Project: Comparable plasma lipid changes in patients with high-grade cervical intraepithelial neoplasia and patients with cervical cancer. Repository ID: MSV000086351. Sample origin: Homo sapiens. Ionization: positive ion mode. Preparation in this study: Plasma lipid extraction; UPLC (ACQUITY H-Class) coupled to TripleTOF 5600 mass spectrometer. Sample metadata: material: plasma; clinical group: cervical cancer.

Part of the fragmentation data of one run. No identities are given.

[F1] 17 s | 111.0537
peak_list = [(68.052, 100), (83.004, 100), (111.055, 100), (83.066, 75), (69.069, 50), (70.068, 50), (83.061, 50), (111.050, 50), (53.044, 25), (55.067, 25), (56.052, 25), (68.075, 25), (69.046, 25), (69.083, 25)]

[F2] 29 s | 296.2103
peak_list = [(279.160, 100), (149.022, 95), (205.083, 95), (279.155, 78), (296.213, 68), (279.169, 54), (296.206, 54), (264.235, 27)]

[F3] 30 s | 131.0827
peak_list = [(131.081, 100), (57.038, 50), (57.069, 50), (60.048, 50), (73.039, 50), (73.069, 50), (74.098, 50), (78.044, 50), (88.067, 50), (89.067, 50), (89.113, 50), (113.062, 50), (127.053, 50)]

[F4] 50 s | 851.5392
peak_list = [(851.533, 100), (851.546, 84), (833.538, 31), (734.444, 26), (734.452, 26), (734.471, 26), (734.483, 26), (734.460, 21), (833.513, 21), (576.375, 10), (716.482, 10)]

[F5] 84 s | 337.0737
peak_list = [(337.072, 100), (59.066, 60), (59.078, 13), (254.152, 13)]

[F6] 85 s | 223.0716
peak_list = [(207.034, 100), (207.030, 95), (207.026, 50), (149.027, 17), (149.018, 11), (207.054, 11), (73.065, 5)]

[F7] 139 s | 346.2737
peak_list = [(346.278, 100), (346.270, 75), (329.004, 15), (328.997, 10), (79.057, 5), (83.084, 5), (191.097, 5), (207.127, 5), (212.821, 5)]

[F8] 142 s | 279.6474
peak_list = [(149.022, 100), (149.027, 71), (149.018, 54), (205.083, 39), (150.025, 29), (150.032, 25), (149.015, 21), (205.077, 21), (205.089, 18), (206.093, 18), (206.083, 14)]

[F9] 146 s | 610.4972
peak_list = [(593.468, 100), (610.506, 100), (593.482, 84), (610.495, 84), (355.070, 65), (575.450, 48)]

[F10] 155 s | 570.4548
peak_list = [(570.459, 100), (553.425, 14), (553.448, 14), (371.229, 9), (283.177, 5), (510.094, 5), (510.184, 5), (510.493, 5), (510.736, 5), (526.978, 5)]

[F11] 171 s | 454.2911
peak_list = [(454.293, 100), (313.279, 70), (313.269, 65), (313.261, 30), (313.292, 20), (313.251, 10), (437.363, 10), (97.102, 5)]

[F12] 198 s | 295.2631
peak_list = [(295.261, 100), (263.237, 44), (245.220, 28), (69.072, 14)]

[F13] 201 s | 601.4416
peak_list = [(601.438, 100), (601.445, 58), (480.811, 12), (592.923, 12), (482.355, 7)]

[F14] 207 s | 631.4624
peak_list = [(631.468, 100), (631.461, 92), (631.454, 92), (327.223, 8), (59.063, 4), (66.886, 4), (239.079, 4), (239.245, 4), (263.234, 4), (282.246, 4), (327.218, 4), (327.254, 4), (353.219, 4), (527.163, 4)]

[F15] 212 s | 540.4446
peak_list = [(540.449, 100), (540.442, 42), (523.423, 17), (133.085, 8), (505.449, 8), (523.300, 8), (102.061, 4), (523.484, 4), (524.109, 4), (538.739, 4)]

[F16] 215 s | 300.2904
peak_list = [(283.177, 100), (283.172, 85), (283.163, 25), (300.293, 25), (89.064, 10), (133.091, 10), (195.118, 10), (283.279, 10), (284.039, 5), (285.908, 5)]

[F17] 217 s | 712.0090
peak_list = [(712.012, 100), (124.085, 5), (178.125, 5)]

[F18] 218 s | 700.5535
peak_list = [(700.549, 100), (700.560, 70), (657.156, 8), (683.545, 8), (133.088, 4)]

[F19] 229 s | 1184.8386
peak_list = [(1184.843, 100), (1184.829, 68), (1182.976, 7), (822.084, 3), (898.156, 3), (1062.962, 3), (1064.215, 3), (1064.763, 3), (1073.305, 3), (1123.514, 3)]

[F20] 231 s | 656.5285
peak_list = [(656.522, 100), (656.533, 88), (639.492, 6), (133.088, 3)]

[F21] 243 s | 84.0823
peak_list = [(84.079, 100), (84.083, 74), (51.018, 5)]

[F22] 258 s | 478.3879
peak_list = [(478.393, 100), (478.386, 88), (88.114, 56), (88.110, 32), (88.107, 16), (88.122, 16)]

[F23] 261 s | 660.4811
peak_list = [(660.482, 100), (660.471, 56), (178.122, 4)]

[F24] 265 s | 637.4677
peak_list = [(637.472, 100), (637.465, 83), (628.953, 9), (221.137, 3), (629.457, 3)]

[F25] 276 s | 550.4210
peak_list = [(550.420, 100), (541.902, 20), (133.092, 10), (533.456, 10), (547.329, 10)]

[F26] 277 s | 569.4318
peak_list = [(569.430, 100), (552.448, 22), (477.370, 14)]

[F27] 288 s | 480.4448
peak_list = [(463.400, 100), (463.394, 89), (463.387, 77), (88.114, 55), (480.446, 55), (463.381, 45), (463.421, 34), (89.114, 22)]

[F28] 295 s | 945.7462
peak_list = [(945.735, 100), (945.753, 61), (413.257, 7), (834.019, 7), (839.909, 7), (841.728, 7), (841.794, 7), (842.228, 7), (862.013, 7), (883.714, 7), (883.786, 7)]

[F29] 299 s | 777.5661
peak_list = [(777.574, 100), (777.562, 56), (772.606, 11), (173.061, 5), (712.390, 5)]

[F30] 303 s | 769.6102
peak_list = [(769.605, 100), (769.613, 86), (309.187, 6)]

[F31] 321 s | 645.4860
peak_list = [(645.485, 100), (636.945, 10), (133.080, 5), (253.283, 5)]

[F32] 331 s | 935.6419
peak_list = [(935.639, 100), (935.647, 47), (935.656, 46), (873.826, 13), (118.869, 6), (269.337, 6), (527.305, 6), (528.299, 6), (564.212, 6), (607.374, 6), (694.388, 6), (700.399, 6), (749.395, 6), (750.429, 6)]

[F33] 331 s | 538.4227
peak_list = [(538.417, 100), (538.427, 89), (283.051, 17), (505.102, 17), (281.046, 11), (521.136, 11)]

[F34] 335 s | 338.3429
peak_list = [(338.339, 100), (338.345, 55), (59.068, 14), (321.316, 14), (59.060, 9)]

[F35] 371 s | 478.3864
peak_list = [(478.383, 100), (478.392, 62), (88.111, 36), (88.116, 26), (371.104, 5)]

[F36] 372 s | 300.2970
peak_list = [(283.175, 100), (283.171, 62), (283.187, 24), (283.163, 19), (133.088, 14), (300.293, 14), (300.298, 14), (133.082, 9), (177.115, 9), (265.212, 9), (283.223, 9), (283.242, 5), (284.146, 5)]

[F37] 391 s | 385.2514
peak_list = [(385.250, 100), (59.067, 47), (385.256, 41), (59.060, 34), (88.112, 17)]

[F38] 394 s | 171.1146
peak_list = [(171.113, 100), (89.071, 51), (72.043, 33), (83.084, 33), (55.056, 16)]

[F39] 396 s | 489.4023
peak_list = [(489.404, 100), (489.398, 58), (59.061, 16), (59.068, 10), (59.075, 10), (327.257, 10), (57.079, 5), (304.009, 5), (328.259, 5), (360.809, 5), (368.073, 5), (384.043, 5), (426.313, 5), (429.077, 5)]

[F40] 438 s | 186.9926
peak_list = [(169.966, 100), (145.093, 61), (169.962, 61), (88.022, 39), (145.107, 39), (186.991, 39), (186.996, 39), (60.079, 20), (62.981, 20), (103.055, 20), (104.989, 20)]

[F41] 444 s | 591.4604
peak_list = [(591.464, 100), (59.066, 15), (59.060, 5), (462.987, 5), (486.334, 5), (487.203, 5), (487.241, 5), (494.890, 5), (503.001, 5), (528.183, 5), (529.853, 5), (529.889, 5), (531.396, 5)]

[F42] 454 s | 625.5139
peak_list = [(625.508, 100), (625.518, 50), (88.112, 4), (603.222, 4), (603.687, 4), (608.215, 4), (623.276, 4)]

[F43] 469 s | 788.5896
peak_list = [(788.597, 100), (788.585, 100), (730.541, 40), (730.533, 36), (730.514, 25), (730.548, 25), (730.526, 22), (730.564, 22)]

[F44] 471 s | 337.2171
peak_list = [(59.067, 100), (59.062, 100), (58.890, 9), (320.287, 8)]

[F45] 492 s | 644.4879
peak_list = [(644.492, 100), (644.485, 87), (59.062, 4), (59.067, 4), (523.296, 2), (530.375, 2), (553.191, 2), (585.160, 2), (600.977, 2)]

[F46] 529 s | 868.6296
peak_list = [(868.624, 100), (868.636, 70), (810.564, 62), (810.592, 62), (810.576, 39)]

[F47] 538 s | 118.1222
peak_list = [(118.125, 100), (118.120, 83), (86.098, 23), (86.104, 23), (58.067, 14), (101.121, 14), (59.080, 9), (72.084, 9), (86.113, 9), (100.111, 9), (58.086, 5), (59.072, 5), (60.062, 5)]

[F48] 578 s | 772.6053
peak_list = [(772.608, 100), (772.600, 78), (706.588, 17), (600.391, 5), (631.548, 5), (714.557, 5), (720.044, 5), (750.698, 5), (753.197, 5), (755.599, 5)]

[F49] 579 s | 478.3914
peak_list = [(478.395, 100), (88.114, 83), (478.389, 75), (88.117, 67), (88.110, 50), (88.119, 41), (88.107, 16), (297.226, 16), (371.093, 16)]

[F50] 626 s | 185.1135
peak_list = [(185.117, 100), (185.111, 43), (84.083, 13), (126.086, 9), (126.094, 9), (143.122, 9), (81.040, 4), (82.998, 4), (107.083, 4)]

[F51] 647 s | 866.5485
peak_list = [(866.541, 100), (866.558, 92), (866.550, 82), (760.577, 68), (760.585, 68), (822.545, 62), (822.569, 58), (760.569, 52), (760.596, 48)]

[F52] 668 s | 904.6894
peak_list = [(904.679, 100), (904.696, 99), (836.596, 33), (836.604, 22), (836.616, 22), (836.580, 17), (836.637, 17), (846.634, 17), (844.555, 11)]

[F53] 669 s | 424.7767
peak_list = [(424.780, 100), (424.774, 78), (343.198, 50), (343.190, 28), (86.102, 5)]

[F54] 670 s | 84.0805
peak_list = [(84.080, 100), (84.085, 66), (84.076, 47), (84.088, 29), (84.042, 10), (83.914, 5), (84.051, 5)]

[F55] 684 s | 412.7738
peak_list = [(412.775, 100), (319.194, 59), (319.201, 59), (319.184, 24)]

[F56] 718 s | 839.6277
peak_list = [(839.634, 100), (839.621, 79), (781.560, 9), (795.621, 9)]

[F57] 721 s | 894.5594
peak_list = [(894.554, 100), (894.571, 72), (836.616, 49), (836.637, 49), (836.645, 42), (836.600, 35), (836.592, 28)]

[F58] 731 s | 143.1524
peak_list = [(143.156, 100), (143.151, 93), (84.084, 54), (101.108, 40), (83.000, 27), (59.064, 13), (101.006, 13), (101.016, 13), (101.117, 13)]

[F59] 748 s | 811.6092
peak_list = [(811.601, 100), (811.613, 90), (811.621, 79), (753.557, 10), (800.630, 10)]

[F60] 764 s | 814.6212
peak_list = [(814.619, 100), (814.627, 71), (184.065, 5), (752.755, 5), (752.949, 5)]

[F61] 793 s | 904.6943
peak_list = [(904.695, 100), (904.704, 68), (873.608, 7), (874.143, 7)]

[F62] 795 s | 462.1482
peak_list = [(462.143, 100), (462.149, 88), (445.118, 69), (445.109, 61), (445.124, 61), (445.132, 46), (429.084, 27), (429.093, 27), (429.078, 23), (341.012, 12), (341.023, 12)]

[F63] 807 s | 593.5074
peak_list = [(593.504, 100), (584.940, 39)]

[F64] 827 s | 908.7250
peak_list = [(908.718, 100), (850.674, 91), (908.735, 83), (850.682, 68), (850.637, 54), (850.654, 50), (850.629, 27), (799.655, 26)]

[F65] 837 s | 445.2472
peak_list = [(445.251, 100), (59.066, 74), (429.081, 50), (341.017, 38), (341.124, 24), (428.356, 24)]

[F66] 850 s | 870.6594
peak_list = [(870.658, 100), (870.670, 74), (810.657, 24)]

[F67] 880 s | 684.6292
peak_list = [(684.622, 100), (684.637, 60), (684.629, 54), (684.603, 41), (684.596, 41), (684.648, 35), (684.563, 35), (684.570, 35), (684.659, 31), (684.581, 25), (684.548, 25), (684.589, 18), (684.541, 17), (684.688, 10)]

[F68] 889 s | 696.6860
peak_list = [(696.685, 100), (696.693, 68), (59.061, 7), (59.066, 7)]

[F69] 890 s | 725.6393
peak_list = [(725.642, 100), (725.650, 83), (59.061, 11)]

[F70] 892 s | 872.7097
peak_list = [(872.710, 100), (872.702, 80), (872.722, 53), (59.061, 3)]

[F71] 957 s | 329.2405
peak_list = [(329.239, 100), (252.992, 63), (252.999, 54), (174.992, 46), (98.984, 28), (250.992, 28), (250.996, 28), (251.001, 28), (59.060, 18), (176.986, 18)]

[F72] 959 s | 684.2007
peak_list = [(684.201, 100), (684.190, 69), (684.212, 63), (684.183, 47), (684.567, 42), (684.220, 37), (684.552, 37), (684.175, 31), (684.541, 26), (684.582, 26), (684.234, 21), (684.430, 16), (684.061, 10), (684.105, 10)]

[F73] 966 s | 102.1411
peak_list = [(60.047, 100), (60.085, 82), (74.099, 50), (74.097, 49), (58.070, 23), (72.083, 13)]

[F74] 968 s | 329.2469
peak_list = [(329.244, 100), (252.997, 82), (329.252, 73), (252.990, 63), (174.992, 54), (176.992, 37), (98.985, 28), (174.988, 28), (251.001, 28), (176.984, 18)]

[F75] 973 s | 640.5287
peak_list = [(640.526, 100), (640.519, 84), (640.533, 84), (623.516, 11)]

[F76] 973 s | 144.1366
peak_list = [(144.134, 100), (144.139, 72), (102.093, 28), (59.071, 11), (60.045, 11), (60.052, 11), (85.102, 11), (102.091, 11), (102.109, 11)]

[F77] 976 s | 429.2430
peak_list = [(429.244, 100), (429.238, 55), (59.064, 17), (371.155, 8)]

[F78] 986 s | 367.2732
peak_list = [(367.269, 100), (88.115, 93), (367.277, 73), (88.109, 53), (89.112, 46), (89.118, 46)]

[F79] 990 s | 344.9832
peak_list = [(344.980, 100), (344.985, 61), (262.977, 55), (262.982, 28), (263.018, 22), (328.207, 22), (104.992, 16)]

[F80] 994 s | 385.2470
peak_list = [(385.252, 100), (385.244, 50), (59.062, 46), (59.069, 32)]

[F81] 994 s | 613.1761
peak_list = [(613.174, 100), (613.185, 61), (613.164, 45), (613.199, 45), (613.465, 34), (613.472, 34), (613.482, 34), (613.493, 34), (613.328, 28), (613.335, 28), (613.342, 22), (613.430, 22), (613.013, 16), (613.265, 16)]

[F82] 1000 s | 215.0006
peak_list = [(215.002, 100), (59.062, 39), (127.114, 17), (156.947, 17), (157.027, 11), (173.128, 11), (173.141, 11)]

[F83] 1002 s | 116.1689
peak_list = [(74.098, 100), (72.081, 5)]

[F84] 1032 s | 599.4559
peak_list = [(599.447, 100), (599.464, 94), (599.454, 67), (59.071, 14)]

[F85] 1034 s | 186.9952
peak_list = [(186.992, 100), (169.967, 95), (169.964, 78), (186.998, 55), (104.992, 33), (145.098, 33), (169.971, 33), (127.957, 28), (104.989, 22), (127.960, 22), (145.093, 17)]

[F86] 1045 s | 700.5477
peak_list = [(700.555, 100), (700.543, 61), (659.286, 22)]

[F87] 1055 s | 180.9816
peak_list = [(139.995, 100), (180.980, 73), (140.000, 54), (122.970, 46), (163.997, 33), (139.965, 20), (139.990, 20)]

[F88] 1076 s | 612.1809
peak_list = [(612.180, 100), (612.172, 69), (612.186, 59), (357.070, 9), (266.999, 4), (280.934, 4), (281.050, 4), (355.095, 4), (362.852, 4), (425.865, 4), (480.286, 4), (487.858, 4), (498.271, 4), (505.891, 4)]

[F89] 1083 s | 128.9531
peak_list = [(128.953, 100), (128.956, 83), (87.058, 23), (87.054, 14), (84.963, 9), (112.072, 9), (55.062, 4), (69.071, 4), (86.091, 4)]

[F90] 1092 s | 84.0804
peak_list = [(84.081, 100), (84.077, 62), (84.085, 57), (84.058, 10), (84.042, 5), (84.053, 5)]

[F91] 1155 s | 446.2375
peak_list = [(446.236, 100), (446.242, 87), (430.088, 45)]

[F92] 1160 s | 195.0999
peak_list = [(89.059, 100), (133.085, 48), (116.974, 32), (153.072, 32), (177.092, 32), (177.112, 32)]
